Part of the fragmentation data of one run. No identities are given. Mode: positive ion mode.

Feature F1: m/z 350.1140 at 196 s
82.935=9
87.016=13
87.029=16
114.026=100
115.031=29
116.024=11
118.050=10
119.072=13
120.067=9
122.091=11
132.881=12
148.052=9
160.033=62
161.026=8
162.975=11
163.086=12
176.999=16
184.963=13
194.913=12
207.062=17
239.185=8
263.893=9
272.947=8
274.934=10
291.123=11
329.967=7
330.914=14
335.111=11

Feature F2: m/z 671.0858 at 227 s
97.047=15
120.067=16
125.023=18
163.061=19
214.883=10
233.902=17
269.053=16
308.744=13
346.950=10
347.037=100
347.713=11
348.038=45
359.872=15
364.943=10
369.862=12
408.759=13
427.990=13
448.665=14
464.924=16
477.129=15
483.721=14
515.003=11
522.764=12
540.807=10
553.997=14
572.989=12
609.046=13
628.683=14

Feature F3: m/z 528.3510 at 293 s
85.016=14
139.101=14
144.095=13
149.089=22
151.103=27
175.087=13
177.118=25
191.006=13
198.129=13
204.140=13
216.171=13
236.148=23
252.155=13
257.123=14
257.212=15
275.193=42
275.222=14
315.229=13
325.796=14
326.880=13
356.929=14
407.278=21
408.283=16
424.666=14
431.906=15
461.984=13
510.341=100
511.347=69

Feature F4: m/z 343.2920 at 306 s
81.053=11
94.062=8
95.074=13
104.984=9
105.021=11
120.056=11
122.980=10
123.103=6
134.954=10
135.067=9
149.908=8
163.066=10
163.140=7
170.986=5
181.031=4
183.165=7
184.828=10
226.216=8
226.246=7
227.210=5
238.156=8
238.988=6
239.016=5
240.227=100
240.725=5
241.230=25
241.290=7
252.815=7

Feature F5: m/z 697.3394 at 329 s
86.084=8
153.047=10
169.050=8
191.094=9
196.855=9
215.070=8
232.230=9
259.209=10
337.094=7
338.142=8
339.950=9
358.930=8
384.739=7
387.121=8
426.700=8
461.792=7
462.475=7
473.670=7
480.944=7
481.708=8
535.291=15
536.346=8
540.913=8
554.961=9
603.164=7
606.532=7
658.500=7
697.342=100

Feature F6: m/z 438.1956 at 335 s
82.928=29
92.901=35
134.057=29
137.075=19
179.926=22
181.955=21
204.916=28
209.109=23
219.144=38
222.874=24
235.928=36
246.149=18
274.018=27
274.970=32
285.126=26
287.936=27
297.750=19
300.959=19
303.117=53
312.756=20
317.191=28
354.193=35
386.738=19
414.785=24
423.470=29
426.856=21
430.952=25
438.195=100

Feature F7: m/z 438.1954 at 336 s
96.908=27
119.072=20
131.077=21
134.875=18
134.975=24
154.934=29
168.077=29
169.042=33
179.097=21
180.980=23
190.086=18
211.927=27
224.962=18
234.066=19
250.800=22
262.213=17
283.015=18
292.198=15
303.011=16
303.116=22
304.879=17
309.195=17
346.924=19
362.944=18
374.137=26
379.001=17
380.877=15
438.197=100

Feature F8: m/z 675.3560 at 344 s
98.092=7
116.060=7
117.078=7
135.102=6
135.141=8
149.123=7
153.079=7
163.056=7
163.144=8
165.118=8
221.253=7
238.219=14
261.217=10
268.961=8
285.149=7
285.237=7
328.755=6
378.707=7
391.081=10
395.706=10
513.302=9
514.299=8
525.121=9
565.131=9
566.133=7
624.954=6
632.906=7
675.356=100

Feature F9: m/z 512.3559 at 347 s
85.019=13
95.083=14
100.096=11
109.089=11
133.108=12
135.104=13
142.935=11
144.087=15
151.104=25
165.077=12
173.125=11
176.059=11
207.093=15
244.024=14
245.224=13
277.210=33
278.216=11
318.246=11
334.772=11
346.886=11
351.239=18
356.827=15
361.934=11
373.130=13
386.222=11
419.010=13
490.754=11
512.359=100

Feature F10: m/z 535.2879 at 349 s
97.977=9
164.921=7
198.000=7
203.053=6
231.960=8
250.806=9
252.898=11
254.097=7
290.804=7
307.146=8
316.993=8
326.772=8
332.768=6
343.139=6
361.140=6
362.812=8
369.820=7
384.751=6
396.217=6
409.829=6
432.063=8
436.147=6
455.317=8
466.159=8
475.155=6
478.193=6
533.367=9
535.287=100

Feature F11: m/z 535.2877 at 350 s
53.991=4
138.092=3
144.068=3
151.042=3
161.125=3
163.013=3
171.103=4
172.109=3
176.147=4
209.083=3
222.883=3
225.076=3
231.987=5
244.018=3
244.207=3
248.103=3
259.087=3
268.075=5
269.894=3
365.262=3
370.688=3
372.213=3
373.223=3
391.286=3
452.069=3
452.116=3
530.574=3
535.287=100

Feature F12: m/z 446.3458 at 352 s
83.923=6
85.083=4
95.071=4
100.099=6
104.035=5
109.087=6
124.979=6
131.072=5
143.970=6
144.095=10
145.096=4
159.052=4
199.115=4
211.209=5
219.109=5
223.082=4
231.751=5
236.143=19
237.144=16
245.844=5
257.069=5
259.145=5
267.841=4
285.237=7
324.777=5
391.144=4
402.226=4
446.346=100

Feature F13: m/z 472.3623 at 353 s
139.066=7
144.096=10
146.046=8
162.109=10
164.917=6
173.091=9
213.859=6
218.134=23
236.141=43
245.071=10
245.096=9
252.790=7
258.860=8
261.107=6
272.182=7
295.794=6
297.157=6
311.250=7
343.142=6
344.126=5
353.901=6
388.899=9
408.337=5
452.346=10
452.386=6
456.734=7
470.345=16
472.361=100

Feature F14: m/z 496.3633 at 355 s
93.062=15
107.072=17
144.091=15
162.103=11
177.150=11
184.064=8
234.139=8
236.146=16
252.800=13
284.167=12
288.989=9
309.982=9
322.863=9
339.096=11
359.864=8
375.164=8
378.719=12
399.229=9
415.818=12
417.856=8
440.842=14
446.982=8
476.343=11
478.993=8
493.391=11
494.239=8
494.284=10
496.364=100

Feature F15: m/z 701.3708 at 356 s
80.935=7
100.950=6
121.091=6
130.036=8
149.123=7
151.008=7
173.125=6
175.142=6
187.129=6
204.143=7
234.087=6
243.206=7
245.216=7
257.030=6
264.232=7
302.831=6
320.037=6
337.272=7
338.266=7
339.199=6
373.126=6
379.278=11
418.709=7
505.224=6
533.132=6
539.325=6
593.114=6
701.373=100

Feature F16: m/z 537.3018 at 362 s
93.065=18
104.094=29
107.074=12
136.109=10
153.116=13
183.056=15
188.148=11
204.145=10
218.051=12
225.156=14
234.876=10
240.876=14
243.198=12
256.820=13
259.074=11
261.184=9
274.927=12
277.173=10
286.908=9
320.973=12
328.135=9
334.169=9
337.115=14
377.262=13
377.837=15
418.262=12
448.761=14
537.303=100

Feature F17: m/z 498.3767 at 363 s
85.067=16
95.075=10
104.096=12
107.074=12
127.027=9
133.088=13
143.077=15
144.094=40
145.091=12
163.007=13
164.911=9
173.119=12
189.158=9
199.137=9
222.038=9
236.144=69
237.108=12
238.149=9
242.272=10
275.240=11
276.128=12
335.180=11
335.254=9
337.270=17
365.820=12
384.014=11
496.368=21
498.378=100

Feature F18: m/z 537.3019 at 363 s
82.940=14
93.060=13
129.056=12
141.065=11
159.112=13
164.922=12
172.996=12
175.137=12
199.101=14
201.160=17
220.913=16
221.135=13
238.052=13
245.211=12
267.203=23
272.129=15
293.099=11
295.042=11
319.073=11
325.852=17
337.093=16
355.203=14
386.081=14
407.754=15
410.150=12
492.799=14
535.636=15
537.300=100

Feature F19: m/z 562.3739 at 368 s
82.931=9
86.084=10
104.017=9
104.095=100
105.098=19
132.092=39
133.094=8
133.924=10
138.895=9
196.894=8
242.277=9
252.184=9
255.907=9
258.985=11
265.105=11
267.103=10
337.068=12
362.271=9
375.915=9
416.167=10
422.182=10
444.150=9
457.261=9
479.184=12
502.329=9
507.245=14
527.118=9
562.373=90

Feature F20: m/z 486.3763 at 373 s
71.034=6
95.075=7
100.103=12
121.089=6
135.110=12
137.127=7
139.101=6
141.042=5
144.091=17
149.125=6
182.054=6
186.016=5
191.170=5
217.939=5
236.143=20
237.145=6
251.231=7
256.820=5
259.058=8
268.951=6
269.068=6
271.955=7
328.791=6
332.971=6
382.002=7
438.961=6
470.986=6
486.378=100

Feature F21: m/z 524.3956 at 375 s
82.935=11
96.078=9
100.100=8
107.078=12
121.052=9
131.079=8
132.085=9
144.089=12
147.117=11
162.100=13
175.140=9
200.124=8
219.200=10
221.952=8
236.142=32
261.174=12
263.012=9
281.009=9
322.010=8
361.095=8
364.275=9
369.327=8
385.274=11
419.182=10
424.883=8
460.148=11
467.293=9
524.393=100

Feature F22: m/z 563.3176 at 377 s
104.104=18
120.975=15
123.070=11
125.023=16
132.093=15
147.004=14
151.027=12
163.023=13
195.113=15
213.783=13
216.942=14
246.986=11
289.107=11
324.085=10
341.050=12
353.138=12
380.283=12
404.269=11
428.137=12
430.968=11
468.483=12
469.146=10
476.277=11
477.045=12
527.209=10
556.436=12
556.609=10
563.317=100

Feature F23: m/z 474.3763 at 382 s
97.051=8
100.096=9
103.026=9
109.087=7
110.093=7
140.061=7
144.094=9
145.945=7
171.114=7
201.157=7
221.135=8
226.076=7
236.146=37
237.148=8
249.118=8
267.207=6
299.258=6
306.752=7
313.272=11
318.928=7
353.131=8
357.150=8
375.156=7
415.182=10
424.153=9
439.149=7
457.359=7
474.378=100

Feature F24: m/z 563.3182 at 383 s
104.094=14
105.100=8
132.087=7
185.030=8
198.865=6
203.155=8
275.003=4
313.188=4
337.099=13
349.174=5
388.671=6
389.204=6
393.656=5
401.253=6
407.124=6
425.882=6
434.089=7
434.673=4
452.986=5
455.817=6
466.952=5
475.154=6
483.021=5
504.348=6
505.041=7
560.961=8
561.380=5
563.315=100

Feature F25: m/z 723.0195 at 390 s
138.857=9
179.097=8
258.959=10
285.950=21
287.945=10
345.964=10
347.959=11
350.922=8
372.087=7
376.046=16
393.054=45
394.057=15
395.052=10
416.072=13
418.065=100
419.063=50
420.068=21
429.422=8
434.081=10
436.073=73
436.140=13
437.078=32
450.052=14
468.063=17
602.259=9
624.973=10
721.026=9
723.022=13

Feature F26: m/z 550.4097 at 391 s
117.056=9
133.099=9
139.862=10
144.090=10
163.112=7
203.175=11
207.815=10
218.139=11
227.114=8
236.146=25
237.148=11
259.001=7
266.781=8
357.147=9
364.218=11
365.034=8
365.137=8
371.169=7
372.170=10
406.964=8
432.179=9
448.000=11
463.074=8
472.200=10
478.010=8
531.064=9
547.768=8
550.409=100

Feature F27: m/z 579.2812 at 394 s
95.074=8
97.088=4
109.011=4
146.961=4
149.014=4
190.992=4
207.050=4
212.978=8
230.989=7
239.230=9
240.235=5
245.125=4
248.999=9
281.933=5
311.871=4
313.272=14
314.276=10
315.276=5
331.279=5
331.305=4
334.304=4
353.265=100
354.266=34
395.275=11
461.250=6
481.310=6
566.115=4
579.277=8

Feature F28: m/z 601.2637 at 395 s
88.935=3
115.077=4
137.122=4
141.059=4
155.004=5
170.953=4
186.977=4
213.961=3
222.091=3
228.970=4
246.184=3
270.983=11
271.242=3
272.986=4
282.177=3
286.302=7
313.154=4
327.290=3
341.040=3
371.153=5
391.227=4
425.260=3
445.272=5
510.857=4
553.473=4
555.275=4
593.516=3
601.259=100

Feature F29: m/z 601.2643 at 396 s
101.050=6
185.074=4
194.991=5
218.853=4
225.103=4
228.970=4
247.127=5
252.885=4
270.979=5
304.970=4
332.217=4
345.035=5
346.025=4
354.264=7
363.040=4
371.167=12
414.199=4
446.285=4
467.216=4
473.317=6
483.358=5
489.202=4
515.328=8
516.308=5
517.330=4
598.233=5
599.289=5
601.266=100

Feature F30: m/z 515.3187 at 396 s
51.080=6
124.988=5
125.024=8
133.106=9
149.123=9
165.160=7
167.066=7
185.034=8
185.090=5
222.877=7
224.131=6
258.815=6
266.045=8
267.848=7
268.776=7
278.987=9
321.212=6
323.110=5
327.261=7
362.827=7
371.153=10
373.231=9
395.059=5
457.232=5
473.099=9
493.926=8
499.660=8
515.319=100

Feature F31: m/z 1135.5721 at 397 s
110.120=5
203.051=4
230.993=4
313.277=7
314.260=5
331.285=12
332.285=7
353.258=7
354.283=5
401.099=5
465.248=4
492.178=4
515.316=9
532.344=5
558.302=4
564.334=6
565.501=4
576.337=4
579.283=100
580.285=24
581.281=16
582.315=5
594.166=5
601.260=7
719.173=5
796.106=5
889.561=4
1132.538=5

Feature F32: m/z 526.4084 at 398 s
83.072=10
87.029=9
93.056=9
97.049=10
107.072=9
144.090=9
162.105=8
163.142=8
179.137=9
227.194=19
228.200=20
236.141=93
250.107=9
256.912=13
295.227=8
316.809=10
326.783=8
339.170=9
352.735=8
359.205=8
372.171=8
386.175=8
438.175=9
442.254=9
506.391=9
507.384=16
524.392=52
526.410=100

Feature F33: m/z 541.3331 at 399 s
91.040=9
121.054=9
139.108=8
162.967=9
185.033=6
193.072=8
230.156=8
244.869=9
255.017=7
259.072=8
261.014=7
263.193=8
266.281=9
278.041=7
306.760=8
310.770=9
312.289=6
324.720=8
325.318=9
357.145=10
388.339=7
417.685=7
426.667=6
443.254=7
472.347=8
507.376=7
525.422=7
541.334=100

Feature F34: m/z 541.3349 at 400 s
104.094=15
113.050=8
114.905=7
128.130=6
135.072=7
192.024=8
203.047=6
244.211=7
247.243=9
248.236=9
254.053=7
259.074=9
261.079=7
295.016=7
310.746=7
315.110=7
316.215=10
365.100=8
370.716=7
371.168=13
377.147=7
389.900=6
391.680=8
435.853=8
463.374=6
509.681=7
522.216=10
541.337=100

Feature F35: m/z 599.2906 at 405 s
109.092=6
123.104=8
133.078=9
155.006=8
177.106=9
186.969=6
247.024=7
248.250=6
265.246=10
278.184=6
326.768=8
339.281=8
339.309=8
340.797=6
382.734=7
415.245=8
426.400=6
436.300=6
446.911=8
455.198=7
468.294=7
519.941=10
535.770=7
541.334=100
542.339=29
543.338=6
544.321=7
556.268=6

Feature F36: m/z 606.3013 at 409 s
80.934=8
115.020=7
149.019=9
153.121=7
157.080=9
175.996=7
202.190=8
212.975=10
230.988=13
247.164=8
249.001=13
256.814=7
265.245=8
267.012=7
309.184=7
334.849=6
337.094=7
339.287=6
341.046=11
379.282=100
379.335=6
380.281=38
381.292=9
401.099=9
451.719=8
479.115=8
507.316=8
549.169=7

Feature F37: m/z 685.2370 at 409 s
135.104=9
168.026=8
179.100=11
187.048=10
300.804=8
306.763=9
307.146=11
308.755=9
309.856=9
331.146=8
339.291=11
377.405=9
383.286=11
389.181=10
394.991=11
421.864=12
459.130=10
487.085=10
511.077=12
526.411=11
595.640=8
626.566=14
627.276=100
628.285=17
629.290=26
665.404=8
683.052=10
683.431=9

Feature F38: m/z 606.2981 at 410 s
104.096=14
121.050=18
135.104=15
149.016=14
168.015=12
169.078=17
247.223=14
261.213=20
270.227=14
271.939=13
289.250=13
306.881=19
313.896=15
338.105=15
341.041=21
341.245=14
345.149=15
356.144=16
362.278=13
379.277=100
380.284=22
457.925=13
471.293=16
472.299=13
475.285=16
476.052=13
479.210=16
586.240=13

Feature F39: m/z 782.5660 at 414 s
87.094=15
124.988=12
129.038=11
133.035=16
146.070=14
168.028=16
184.067=100
185.074=16
186.073=15
234.020=16
283.045=12
283.266=16
307.125=12
343.161=13
355.046=12
365.760=17
380.047=13
430.708=12
432.802=16
435.914=11
504.755=12
525.093=12
525.189=26
544.606=13
554.122=15
587.049=13
631.696=11
726.890=16

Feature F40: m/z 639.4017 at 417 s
215.125=13
251.127=9
256.814=13
262.252=10
267.054=9
274.153=12
292.165=10
323.238=11
339.188=9
391.235=9
399.214=9
401.792=9
411.250=11
423.908=10
429.262=9
451.262=10
467.285=12
468.298=10
485.306=33
486.298=12
487.312=13
520.775=9
547.344=13
581.221=11
602.260=9
621.391=14
622.384=31
639.401=100

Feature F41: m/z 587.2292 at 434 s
109.094=14
183.046=12
203.048=11
270.077=9
274.802=11
321.237=11
328.770=14
337.225=10
415.239=10
448.951=10
456.225=12
473.296=11
482.213=28
483.223=23
483.293=16
484.208=18
484.227=14
496.180=12
499.238=12
501.853=13
512.201=17
513.232=14
527.216=34
528.214=17
529.217=16
543.239=21
545.238=15
587.232=100

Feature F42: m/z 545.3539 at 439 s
104.092=6
190.995=9
193.015=25
194.015=7
196.858=12
211.037=6
221.051=10
232.915=6
233.073=10
254.820=6
265.036=24
265.069=9
266.041=8
267.052=13
269.072=7
289.723=10
302.126=8
322.295=6
330.747=8
337.743=8
371.155=7
374.902=6
386.687=7
401.265=17
402.268=10
513.142=8
543.140=7
545.354=100

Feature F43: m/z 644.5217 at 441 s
104.092=14
109.085=14
150.008=15
151.140=15
159.107=14
168.031=14
203.119=15
244.869=14
246.236=15
262.247=98
263.247=28
280.258=35
281.259=14
286.306=16
334.306=18
335.071=14
337.110=22
404.950=14
473.301=18
498.274=16
500.484=100
501.489=36
518.442=20
518.492=81
519.500=86
532.369=17
533.399=15
640.692=16

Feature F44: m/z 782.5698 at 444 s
167.078=9
169.156=9
184.066=100
185.064=12
186.079=12
191.102=9
217.121=10
241.957=10
243.161=9
254.208=12
256.066=10
256.814=12
291.170=13
312.770=11
372.179=11
388.793=9
467.129=9
490.662=9
500.904=10
515.675=11
532.364=12
549.346=10
575.356=11
607.815=9
608.418=12
739.572=12
780.967=10
782.562=18

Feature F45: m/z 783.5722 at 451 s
95.940=9
127.070=9
135.107=10
150.008=8
153.001=11
171.109=10
184.065=100
185.073=11
186.071=10
200.847=10
245.181=8
256.053=13
256.815=8
258.090=10
267.971=9
281.113=11
341.988=10
347.128=9
355.856=11
485.143=11
506.651=11
531.152=10
560.581=10
576.201=11
650.577=11
687.496=10
729.326=9
749.374=9

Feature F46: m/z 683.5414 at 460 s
107.959=14
132.977=10
163.074=12
192.101=14
196.864=12
200.076=13
254.817=10
267.119=12
316.777=14
317.928=10
320.005=11
341.157=10
348.036=15
353.262=100
353.326=10
354.264=57
357.237=9
373.223=9
373.837=11
379.207=16
394.679=10
397.219=14
432.704=10
469.259=11
478.697=11
514.913=15
568.473=14
569.274=11

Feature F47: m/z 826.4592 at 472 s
78.983=12
82.929=12
130.039=11
133.087=12
167.076=11
168.029=20
177.118=12
254.018=11
254.820=11
273.176=10
314.788=10
411.024=9
417.275=10
426.987=10
452.876=11
484.101=11
527.305=15
553.350=13
567.359=21
641.579=13
643.587=12
681.414=100
682.420=50
682.723=10
683.417=21
688.037=10
697.386=12
761.424=10

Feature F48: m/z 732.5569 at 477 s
184.066=100
196.861=17
200.853=14
269.222=14
287.141=13
330.918=14
352.910=18
354.911=15
355.877=22
355.912=14
357.868=54
358.901=13
359.866=62
360.828=35
362.824=15
387.861=16
410.872=18
465.877=28
466.834=27
468.831=16
520.867=15
521.847=13
577.521=23
578.520=20
729.581=14
729.627=15
730.524=14
732.560=35

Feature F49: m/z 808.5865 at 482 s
104.037=10
104.098=17
119.863=12
162.944=9
184.066=100
185.068=20
202.024=10
205.061=11
226.043=11
237.105=10
249.038=11
260.812=11
307.241=9
320.122=11
339.287=11
408.699=10
409.704=9
517.705=11
524.393=10
549.482=10
551.277=11
594.801=11
596.571=12
650.541=14
660.445=9
687.470=9
691.787=9
771.386=9

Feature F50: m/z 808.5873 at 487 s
50.948=15
87.087=10
105.062=9
169.997=10
173.091=11
180.064=13
183.983=10
184.066=100
185.068=10
200.855=11
227.168=15
251.178=12
348.714=13
364.112=13
401.174=10
433.100=9
487.290=9
511.895=9
517.293=9
560.571=11
626.262=11
687.481=15
690.386=10
728.520=10
747.447=10
753.732=10
754.529=12
808.585=10

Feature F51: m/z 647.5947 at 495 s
105.058=6
164.914=6
177.153=4
186.909=4
253.141=5
262.243=5
263.255=4
280.266=6
289.223=5
305.226=6
314.665=5
316.777=4
335.289=100
336.292=20
337.096=8
337.283=6
376.320=5
499.282=4
501.487=6
504.501=5
519.487=11
520.270=4
522.482=4
523.519=4
533.376=4
536.212=5
584.408=4
619.248=6

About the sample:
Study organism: Porites
Mass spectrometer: maXis
Method: maXis QTOF
Dataset: Coral Interface Metabolomics
Tags: Coral
Accession: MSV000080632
